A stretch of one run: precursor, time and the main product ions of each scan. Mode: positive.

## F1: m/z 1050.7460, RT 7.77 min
[504.3271,16]
[511.3951,18]
[522.3142,96]
[523.2852,2]
[528.6005,4]
[529.3869,100]
[536.3329,6]
[543.3657,6]
[625.3906,27]
[631.5521,1]
[632.4719,26]
[991.6633,2]
[1032.7194,1]

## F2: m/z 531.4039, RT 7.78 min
[104.1068,44]
[105.1102,13]
[106.1102,2]
[124.9999,2]
[184.0733,100]
[185.0770,39]
[186.0776,28]
[258.1104,2]
[259.1146,1]
[347.3380,1]
[348.3409,3]
[454.3215,1]
[513.3946,10]
[531.4066,19]

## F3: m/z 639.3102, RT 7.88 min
[337.0228,2]
[338.0270,3]
[339.0291,2]
[393.0863,4]
[394.0898,8]
[395.0912,7]
[470.1210,1]
[471.1236,3]
[525.1775,2]
[526.1842,13]
[527.1859,28]
[582.2457,23]
[583.2485,100]
[639.3119,18]

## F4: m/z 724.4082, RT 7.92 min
[427.2346,2]
[444.4502,3]
[445.4003,4]
[446.3633,8]
[481.1952,7]
[582.1891,5]
[628.2832,4]
[637.2900,25]
[638.3559,100]
[648.4683,8]
[651.0026,6]
[659.3746,19]
[660.2610,3]
[664.7181,3]
[665.5597,5]
[668.3727,2]
[706.3910,10]
[713.2433,3]

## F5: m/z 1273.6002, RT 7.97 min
[96.0052,2]
[111.9835,2]
[199.9525,2]
[237.2784,2]
[246.3020,2]
[263.2660,2]
[337.0224,4]
[364.9205,2]
[393.0859,11]
[469.0981,4]
[500.7040,2]
[525.1821,19]
[539.9063,2]
[581.2430,100]
[634.3765,2]
[637.3066,27]
[993.3232,2]
[1023.6061,2]

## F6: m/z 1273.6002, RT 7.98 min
[393.0328,1]
[469.0658,4]
[525.0878,16]
[581.1497,45]
[637.1866,100]

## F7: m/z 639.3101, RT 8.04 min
[337.0240,3]
[338.0271,2]
[339.0283,2]
[393.0861,4]
[394.0895,7]
[395.0915,7]
[470.1186,2]
[471.1220,2]
[525.1801,2]
[526.1829,13]
[527.1860,28]
[582.2456,21]
[583.2483,100]
[639.3121,17]

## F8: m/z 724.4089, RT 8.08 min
[216.2126,21]
[311.1784,33]
[517.3878,31]
[544.4243,35]
[574.3049,81]
[588.3549,50]
[618.1473,26]
[621.3173,24]
[637.4385,35]
[638.5221,53]
[639.3782,41]
[659.2285,28]
[664.3446,36]
[666.4053,23]
[688.2748,19]
[692.4503,21]
[706.3594,74]
[707.3793,100]

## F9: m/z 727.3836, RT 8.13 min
[101.9506,2]
[112.0948,3]
[137.8374,2]
[160.8492,2]
[168.8694,2]
[299.8225,2]
[313.1230,5]
[369.1822,36]
[452.4885,2]
[488.3167,3]
[557.2054,14]
[562.8665,3]
[613.2676,69]
[669.3313,100]
[727.3860,5]

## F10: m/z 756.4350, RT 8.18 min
[197.8937,4]
[231.9289,4]
[236.7572,4]
[251.8264,4]
[354.4288,5]
[369.1813,14]
[395.7086,5]
[421.4384,4]
[495.2002,5]
[557.1999,12]
[612.2939,5]
[613.2702,47]
[619.6650,4]
[624.5663,4]
[635.2073,4]
[669.3322,100]
[750.9078,4]
[756.4396,16]

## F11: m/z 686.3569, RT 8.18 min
[102.9388,13]
[116.1049,14]
[123.9724,16]
[184.0740,49]
[190.0837,13]
[195.8625,14]
[230.0961,27]
[241.0604,16]
[245.0921,17]
[249.9759,29]
[374.4163,14]
[375.0565,13]
[382.1330,13]
[386.2090,100]
[401.2090,83]
[468.1441,34]
[469.9092,15]
[680.4783,15]

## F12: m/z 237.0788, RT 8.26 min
[83.0210,5]
[104.1004,12]
[113.0918,2]
[121.1363,4]
[130.9220,1]
[135.1099,10]
[137.1519,5]
[149.1545,5]
[159.2004,3]
[163.1531,8]
[177.0591,3]
[179.1623,7]
[187.1659,1]
[194.7938,3]
[209.2022,2]
[219.1687,100]

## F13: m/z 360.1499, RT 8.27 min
[119.0986,4]
[121.0810,4]
[142.1074,4]
[173.0659,3]
[175.0699,4]
[214.8510,3]
[218.2590,4]
[247.1961,5]
[255.2390,15]
[287.2139,9]
[301.0599,22]
[304.2838,11]
[307.2213,5]
[311.2422,11]
[319.1526,8]
[342.3699,26]
[343.2781,100]
[344.3373,3]

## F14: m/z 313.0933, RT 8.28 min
[91.0383,1]
[107.0521,4]
[163.0603,1]
[207.0324,5]
[208.0325,5]
[209.0289,7]
[210.0111,1]
[211.0083,2]
[223.0274,6]
[224.0275,6]
[225.0420,13]
[226.0433,13]
[227.0394,20]
[241.0378,7]
[242.0381,7]
[243.0344,11]
[271.1676,1]
[313.0957,100]

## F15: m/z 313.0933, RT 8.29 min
[85.1206,9]
[181.0983,7]
[207.0090,25]
[209.1096,42]
[211.0696,19]
[223.0723,30]
[224.0540,25]
[225.0148,100]
[225.9775,14]
[227.0768,19]
[241.1315,9]
[243.1096,10]
[253.0596,13]
[255.0729,15]
[267.1629,9]
[271.1726,18]
[281.2936,15]
[295.1669,27]

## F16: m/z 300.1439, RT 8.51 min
[114.0966,9]
[123.1172,7]
[168.1559,7]
[177.9745,6]
[182.0066,7]
[183.0655,7]
[187.0815,9]
[195.1210,14]
[199.2347,10]
[214.0825,15]
[229.1044,11]
[239.1541,23]
[240.0486,15]
[264.1789,15]
[265.3224,13]
[281.2013,8]
[282.2657,93]
[283.1975,100]

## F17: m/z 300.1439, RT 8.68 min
[72.0906,10]
[113.0858,11]
[133.8620,6]
[138.0827,7]
[138.9475,7]
[151.0912,7]
[177.0894,11]
[195.1558,9]
[207.1732,20]
[226.1996,7]
[237.1908,7]
[240.2039,11]
[244.1762,11]
[247.1823,9]
[248.7845,8]
[268.3184,10]
[282.2752,90]
[283.3034,100]

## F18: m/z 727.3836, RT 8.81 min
[311.2495,16]
[371.6752,21]
[385.2786,14]
[391.3677,14]
[471.3068,16]
[513.6815,13]
[546.3974,32]
[597.3676,16]
[618.4746,21]
[639.1523,16]
[642.2633,14]
[651.5723,20]
[667.3884,35]
[669.4204,100]
[695.5518,15]
[708.6760,15]
[709.4626,51]
[710.4028,15]

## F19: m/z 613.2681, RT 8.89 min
[175.0154,2]
[181.0261,7]
[189.0312,5]
[227.0470,6]
[239.0467,2]
[241.0626,2]
[245.0938,8]
[257.0574,2]
[283.1093,13]
[297.1254,3]
[313.1199,100]
[327.1352,3]
[353.1884,1]
[369.1825,29]
[383.1984,2]
[501.1441,9]
[557.2062,85]
[613.2684,42]

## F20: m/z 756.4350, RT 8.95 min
[311.2053,21]
[474.3233,12]
[537.2737,17]
[613.2892,19]
[626.2956,11]
[658.3596,39]
[659.2365,11]
[669.2866,100]
[671.1725,55]
[695.1877,17]
[696.4417,15]
[697.3846,14]
[698.3745,15]
[713.4440,46]
[720.5323,10]
[738.5409,29]
[739.5402,12]
[746.7549,12]

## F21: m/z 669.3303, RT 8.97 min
[181.0261,18]
[189.0310,3]
[195.0423,2]
[227.0467,3]
[241.0627,2]
[245.0940,8]
[257.0572,2]
[283.1090,11]
[295.1082,1]
[313.1199,30]
[339.1716,3]
[353.1875,2]
[369.1825,99]
[383.1977,3]
[501.1437,4]
[557.2064,55]
[613.2684,100]
[669.3307,48]

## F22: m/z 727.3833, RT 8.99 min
[327.1951,25]
[328.0563,16]
[371.0072,19]
[393.2109,16]
[403.2631,18]
[443.1332,21]
[525.2960,16]
[541.1667,16]
[629.1979,40]
[632.9176,26]
[642.1412,33]
[645.2759,24]
[667.3215,20]
[668.3171,37]
[669.3186,100]
[695.7947,31]
[709.1672,76]
[710.4021,39]

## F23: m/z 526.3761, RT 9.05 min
[184.0158,27]
[185.0107,9]
[186.0287,2]
[507.3486,100]
[508.2703,42]

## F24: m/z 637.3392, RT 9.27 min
[147.1167,1]
[165.0312,13]
[229.0990,2]
[239.0834,2]
[241.0627,7]
[297.1251,11]
[337.0238,2]
[353.1878,93]
[393.0866,6]
[469.1133,1]
[469.1583,1]
[525.1603,8]
[525.2254,20]
[581.2097,15]
[581.2865,84]
[637.3426,100]

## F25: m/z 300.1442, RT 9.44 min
[106.0276,5]
[120.9085,7]
[131.0069,5]
[137.8432,12]
[167.0202,12]
[193.9223,6]
[200.1639,19]
[209.0440,4]
[212.0508,6]
[226.1526,5]
[240.0048,29]
[241.1929,13]
[244.2018,11]
[256.1077,6]
[265.1560,6]
[282.1714,54]
[283.1713,100]
[285.0278,11]

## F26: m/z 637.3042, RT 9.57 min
[307.0811,4]
[336.9907,22]
[363.1874,4]
[371.1276,3]
[393.0525,66]
[413.0014,8]
[449.1862,6]
[469.0588,17]
[525.1075,22]
[581.1927,100]

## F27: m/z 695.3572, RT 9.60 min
[184.0707,23]
[392.1321,17]
[419.4285,15]
[457.2298,43]
[509.4856,21]
[565.3126,16]
[571.4390,21]
[575.5175,16]
[597.3363,39]
[601.2679,16]
[607.3995,25]
[609.9263,58]
[621.4656,45]
[634.7046,25]
[635.4912,26]
[637.4363,28]
[677.3069,100]
[678.3251,43]

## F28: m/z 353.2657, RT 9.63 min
[109.1472,11]
[111.1024,8]
[123.1179,10]
[137.1546,9]
[151.0475,16]
[179.0702,14]
[191.2217,14]
[193.1333,12]
[230.0728,41]
[265.1604,19]
[273.0401,9]
[279.1406,15]
[293.0539,14]
[307.1173,16]
[309.2797,9]
[317.3319,30]
[335.1605,100]
[336.2638,8]

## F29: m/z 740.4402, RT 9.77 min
[126.9540,2]
[167.8026,3]
[181.0257,5]
[184.0732,54]
[210.2190,3]
[213.0760,3]
[213.1243,8]
[279.9961,3]
[304.0920,3]
[309.2789,9]
[369.1824,100]
[447.1704,24]
[526.4634,3]
[533.1935,3]
[548.2703,5]
[549.2756,20]
[621.3051,6]
[628.9850,3]

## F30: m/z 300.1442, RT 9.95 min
[114.1281,8]
[123.0738,3]
[171.1879,3]
[180.2100,4]
[199.8703,3]
[205.0695,4]
[209.0518,4]
[210.0187,7]
[226.0789,6]
[240.1873,4]
[242.1577,10]
[250.1113,7]
[255.1207,5]
[258.0529,12]
[264.1072,5]
[282.1031,40]
[283.1883,100]
[291.7787,4]

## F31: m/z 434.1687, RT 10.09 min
[237.0485,30]
[385.0735,100]
[415.2555,3]
[416.8675,28]

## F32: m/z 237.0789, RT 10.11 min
[95.0300,4]
[104.0632,27]
[105.1348,6]
[137.1002,6]
[150.0623,4]
[151.0545,4]
[159.0596,8]
[177.1221,13]
[178.0806,4]
[179.0818,7]
[191.1678,4]
[193.0793,3]
[195.1582,8]
[201.0477,4]
[205.1378,5]
[209.0810,8]
[219.0619,100]
[220.1392,6]

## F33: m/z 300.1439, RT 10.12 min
[115.0412,11]
[150.9203,14]
[167.9543,11]
[168.9145,13]
[175.0971,13]
[181.8423,19]
[196.0524,12]
[209.1555,29]
[226.2158,16]
[229.1410,10]
[236.2348,20]
[240.2838,10]
[243.1799,20]
[245.2874,28]
[250.1906,12]
[266.2053,21]
[282.1694,93]
[283.2337,100]

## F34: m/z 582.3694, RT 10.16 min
[375.1180,53]
[431.1682,100]
[470.1846,10]
[487.2341,51]
[526.2370,81]
[564.5508,1]
[565.4393,1]

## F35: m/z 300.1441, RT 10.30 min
[111.0887,14]
[133.0221,5]
[153.0049,6]
[168.0127,17]
[178.1760,6]
[195.0641,8]
[209.0467,12]
[222.1933,4]
[227.2194,8]
[240.2205,12]
[245.2421,7]
[254.2367,20]
[255.1161,6]
[264.2278,9]
[270.2058,9]
[282.0991,55]
[283.0867,46]
[300.1437,100]

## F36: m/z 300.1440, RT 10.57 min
[114.0969,20]
[167.9670,7]
[183.1494,12]
[184.1587,11]
[206.9845,34]
[208.0655,23]
[214.1396,6]
[226.0303,12]
[226.7649,8]
[234.0004,18]
[240.0570,20]
[245.1636,6]
[254.9043,13]
[258.2706,54]
[264.0907,15]
[272.7215,29]
[282.2241,80]
[283.2758,100]

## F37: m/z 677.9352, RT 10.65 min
[184.0074,6]
[356.7433,1]
[357.3913,6]
[358.3952,100]
[376.4579,8]
[593.1290,1]
[615.4674,1]
[617.4250,2]
[618.4058,2]
[619.3879,2]
[620.3779,2]
[621.3683,1]
[659.4875,3]
[660.4996,2]
[661.3871,10]

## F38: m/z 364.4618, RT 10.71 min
[209.1177,11]
[233.2097,11]
[251.0763,10]
[262.1621,14]
[277.1622,13]
[301.1835,12]
[302.7730,10]
[304.1950,14]
[305.1989,22]
[306.2913,13]
[307.1328,29]
[319.3330,12]
[320.2931,17]
[323.1714,9]
[329.3108,13]
[346.2395,60]
[347.3018,100]
[348.0647,10]

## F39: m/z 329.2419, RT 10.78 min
[122.9725,10]
[136.9662,18]
[138.0516,6]
[155.1249,5]
[180.9869,6]
[183.0197,20]
[186.1964,16]
[187.1632,6]
[197.0496,18]
[206.2353,5]
[252.9281,21]
[255.1718,40]
[268.2000,42]
[269.1502,17]
[270.0871,6]
[283.2765,20]
[311.1068,100]
[312.3168,21]

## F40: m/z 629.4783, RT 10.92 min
[107.9672,2]
[123.0417,3]
[133.0851,2]
[223.0939,1]
[255.1182,1]
[322.8189,2]
[328.8375,2]
[337.2404,1]
[351.2477,2]
[427.7584,1]
[477.3558,1]
[491.5377,1]
[495.9090,1]
[572.9309,1]
[573.3106,16]
[582.3810,2]
[610.4053,2]
[629.4813,100]

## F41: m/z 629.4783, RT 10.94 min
[323.0842,10]
[351.3304,12]
[439.3106,11]
[493.0977,10]
[497.5596,10]
[541.3598,16]
[543.9748,27]
[545.0293,20]
[555.1761,12]
[565.6104,11]
[569.3758,12]
[571.3442,18]
[572.1478,10]
[573.2484,100]
[574.3348,29]
[597.4672,10]
[611.3273,59]
[612.3351,60]

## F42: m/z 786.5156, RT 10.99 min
[184.0736,46]
[311.2173,22]
[350.1643,41]
[564.1277,27]
[568.3454,91]
[624.5306,25]
[649.9888,24]
[701.1825,80]
[702.2218,41]
[710.4268,21]
[726.6801,62]
[728.3413,26]
[729.3669,40]
[742.6141,24]
[750.8549,21]
[767.7264,36]
[768.5316,40]
[769.4058,100]

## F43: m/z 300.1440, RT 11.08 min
[114.0209,7]
[133.0965,11]
[137.1171,13]
[165.9924,6]
[168.1158,6]
[180.9716,9]
[199.0384,17]
[212.1974,7]
[226.2285,7]
[240.0460,12]
[241.1761,14]
[242.2971,21]
[242.9802,6]
[254.3192,9]
[258.0058,10]
[265.7768,12]
[282.1230,52]
[283.1699,100]

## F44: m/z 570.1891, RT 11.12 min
[371.0727,26]
[372.0297,7]
[373.0634,29]
[397.4502,3]
[485.1433,10]
[507.0345,5]
[509.5497,3]
[510.3924,3]
[511.1497,3]
[512.1921,3]
[513.1551,3]
[520.3729,15]
[521.0346,100]
[521.9326,3]
[535.3238,5]
[551.3365,6]
[552.2665,19]
[553.3205,48]

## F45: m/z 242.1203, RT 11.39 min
[101.9593,9]
[104.9979,10]
[135.0779,6]
[152.1337,5]
[153.0103,5]
[156.1567,21]
[181.9815,54]
[184.0981,7]
[185.0603,5]
[195.0005,16]
[196.0272,25]
[199.1931,25]
[200.0626,21]
[205.1828,11]
[206.1118,8]
[207.1747,11]
[224.1265,100]
[225.0471,81]

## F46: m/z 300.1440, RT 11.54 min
[88.0726,17]
[95.0794,6]
[124.0421,9]
[137.1029,9]
[149.1465,8]
[152.0278,9]
[184.0138,11]
[198.1041,7]
[240.2516,14]
[242.1811,7]
[247.1020,7]
[254.2003,14]
[257.1739,9]
[265.2093,15]
[268.2533,10]
[272.2805,8]
[282.2286,82]
[283.0201,100]

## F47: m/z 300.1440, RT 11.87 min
[97.0234,6]
[123.0325,10]
[124.9071,3]
[154.1203,6]
[185.9536,4]
[203.8633,3]
[208.1779,5]
[212.0927,5]
[215.0774,4]
[226.0825,5]
[240.0298,12]
[241.0770,4]
[259.1183,4]
[269.3123,4]
[276.9508,10]
[282.2079,9]
[283.3036,55]
[300.1466,100]

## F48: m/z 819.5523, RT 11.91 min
[103.9526,1]
[147.0803,2]
[163.1117,27]
[164.1152,14]
[165.1182,2]
[184.0733,5]
[203.1427,2]
[204.1481,1]
[219.1743,100]
[220.1777,74]
[221.1809,16]
[399.2500,1]
[440.2148,1]
[472.2287,1]
[495.9793,1]
[577.2651,1]
[578.2762,2]
[644.4654,1]

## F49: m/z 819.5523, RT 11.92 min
[219.0622,9]
[220.1029,8]
[221.1408,2]
[539.1617,2]
[576.2092,24]
[577.2064,85]
[578.1978,91]
[631.2927,1]
[632.3643,21]
[633.3101,69]
[634.2348,100]
[635.7953,1]
[688.2465,3]
[689.3526,10]
[690.2859,20]
[760.4077,1]
[801.3068,2]
[802.4456,2]

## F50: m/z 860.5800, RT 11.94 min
[327.1067,6]
[341.2924,9]
[371.2046,5]
[385.2764,9]
[464.2245,4]
[591.2261,5]
[688.1436,5]
[762.1392,7]
[763.1892,4]
[775.2943,14]
[775.9465,5]
[800.3167,4]
[802.5508,9]
[824.7814,5]
[828.4931,4]
[842.5402,25]
[843.6125,100]
[844.6028,4]

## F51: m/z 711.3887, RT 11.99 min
[341.2193,5]
[385.2986,10]
[457.3235,6]
[459.2466,11]
[575.4963,4]
[623.4539,7]
[625.4820,16]
[626.4866,40]
[636.9274,5]
[648.2279,4]
[651.3516,9]
[652.6973,7]
[653.3035,100]
[666.7078,4]
[667.6117,6]
[677.3409,4]
[693.4049,30]
[694.4600,10]

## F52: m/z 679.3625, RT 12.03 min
[253.1437,11]
[293.1176,15]
[309.0056,14]
[349.1742,14]
[403.0091,12]
[463.3449,17]
[505.1181,12]
[514.2733,37]
[531.4065,15]
[549.4702,12]
[591.4196,14]
[601.3547,18]
[613.3091,30]
[618.7166,34]
[621.3021,26]
[649.5934,14]
[661.3757,92]
[662.4315,100]

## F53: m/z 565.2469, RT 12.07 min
[159.0423,1]
[215.0898,4]
[223.0414,1]
[241.0862,3]
[243.1164,1]
[271.0949,10]
[279.0278,6]
[335.0613,18]
[377.0665,1]
[452.9895,6]
[509.0744,100]
[565.2521,1]

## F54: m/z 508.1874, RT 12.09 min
[223.0522,1]
[236.9842,37]
[279.0210,2]
[311.1027,3]
[453.0129,13]
[457.7591,2]
[459.0104,100]

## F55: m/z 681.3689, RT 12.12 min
[262.2248,14]
[361.0961,6]
[500.4527,14]
[501.5167,12]
[545.1307,5]
[551.2675,7]
[561.2197,8]
[596.2559,8]
[605.3956,6]
[621.2793,27]
[622.3364,100]
[623.3360,6]
[625.3337,8]
[662.4984,12]
[663.5038,10]
[664.4612,11]
[673.1803,12]
[681.3746,19]

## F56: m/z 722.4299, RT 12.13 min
[184.0568,7]
[273.0971,8]
[335.1922,12]
[437.7992,8]
[471.2877,7]
[586.4299,10]
[621.2698,14]
[624.3615,9]
[633.8168,12]
[637.1369,32]
[659.3837,11]
[662.4143,16]
[664.4254,8]
[675.6231,10]
[676.5730,8]
[687.6425,8]
[704.5903,34]
[705.4205,100]

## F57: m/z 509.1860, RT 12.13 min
[143.0856,1]
[175.0155,2]
[205.0410,1]
[223.0519,100]
[224.0551,36]
[231.0772,1]
[241.0625,11]
[242.0656,5]
[267.1141,1]
[279.1143,25]
[280.1177,13]
[297.1247,9]
[298.1284,7]
[397.0600,13]
[398.0630,9]
[453.1223,56]
[454.1259,52]
[509.1853,73]

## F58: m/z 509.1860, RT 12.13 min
[223.0345,16]
[224.0769,4]
[237.0567,7]
[238.1428,4]
[239.0962,7]
[241.1585,2]
[279.1051,10]
[280.1174,4]
[297.0809,2]
[313.1657,1]
[397.0745,5]
[398.0623,3]
[453.1227,100]
[454.1120,59]
[461.0929,41]

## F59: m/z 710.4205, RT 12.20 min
[411.4728,6]
[454.2719,8]
[465.4370,6]
[489.5558,5]
[575.0451,5]
[623.3474,12]
[625.4064,100]
[626.3597,15]
[636.5212,6]
[650.1697,8]
[652.4949,10]
[653.2556,5]
[666.2778,5]
[669.1453,6]
[674.2019,5]
[692.3932,22]
[693.3711,25]
[696.6804,8]

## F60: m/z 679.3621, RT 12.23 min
[329.2662,14]
[367.1817,15]
[378.3405,17]
[407.2607,18]
[421.3825,27]
[459.8610,22]
[483.3133,19]
[541.8397,20]
[561.4537,37]
[564.4819,22]
[587.5287,23]
[591.3912,27]
[594.1613,50]
[595.0900,14]
[619.6003,55]
[621.4994,28]
[661.5195,100]
[662.5696,79]

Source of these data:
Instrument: LTQ Velos ETD
Method: LC-MS/MS lipidomics positive mode
Run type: pooled QC
Data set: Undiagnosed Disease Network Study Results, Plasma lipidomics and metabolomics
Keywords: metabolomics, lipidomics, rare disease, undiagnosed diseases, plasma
